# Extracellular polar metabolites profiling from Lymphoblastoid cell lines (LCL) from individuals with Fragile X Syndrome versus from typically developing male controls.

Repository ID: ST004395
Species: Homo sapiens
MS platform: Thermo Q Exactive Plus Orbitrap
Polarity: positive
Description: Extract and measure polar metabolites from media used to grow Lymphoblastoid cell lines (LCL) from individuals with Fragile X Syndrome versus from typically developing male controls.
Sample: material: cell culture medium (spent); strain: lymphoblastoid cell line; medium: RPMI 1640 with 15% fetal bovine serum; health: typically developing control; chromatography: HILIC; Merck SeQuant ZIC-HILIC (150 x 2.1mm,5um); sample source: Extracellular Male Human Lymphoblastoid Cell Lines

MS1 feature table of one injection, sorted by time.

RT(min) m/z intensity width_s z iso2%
9.10 108.081 5.7e4 43 - -
9.10 143.118 5.0e4 41 - -
9.10 166.097 4.5e4 23 - -
9.10 168.065 4.1e4 17 - -
9.10 332.331 3.9e4 20 - -
9.10 177.102 3.6e4 17 - -
9.13 298.101 2.3e5 13 - -
9.13 162.998 2.2e5 10 - -
9.13 320.082 8.7e4 12 - -
9.13 224.972 4.5e4 10 - -
9.13 123.092 4.3e4 20 - -
9.13 342.064 4.3e4 6 - -
9.13 324.988 4.1e4 6 - -
9.13 214.099 4.1e4 16 - -
9.15 184.980 2.0e5 12 - -
9.15 223.056 7.6e4 10 - -
9.15 303.006 5.1e4 7 - -
9.15 912.728 4.6e4 10 - -
9.15 388.180 4.5e4 19 - -
9.15 149.071 4.1e4 28 - -
9.15 709.512 3.6e4 15 - -
9.15 89.073 3.5e4 9 - -
9.15 153.138 3.3e4 10 - -
9.18 198.007 9.9e4 65 - -
9.18 124.041 9.0e4 26 - -
9.18 200.040 7.8e4 30 - -
9.18 108.056 6.7e4 33 - -
9.18 255.046 6.6e4 12 - -
9.18 298.052 5.2e4 13 - -
9.18 82.014 4.9e4 35 - -
9.18 277.028 4.4e4 9 - -
9.18 955.100 4.1e4 13 - -
9.18 160.133 3.1e4 15 - -
9.18 255.018 2.9e4 10 - -
9.20 198.017 5.1e4 23 - -
9.20 113.060 3.9e4 16 - -
9.20 356.154 3.8e4 10 - -
9.20 210.196 3.6e4 19 - -
9.22 153.066 9.1e4 51 - -
9.22 235.080 6.1e4 23 - -
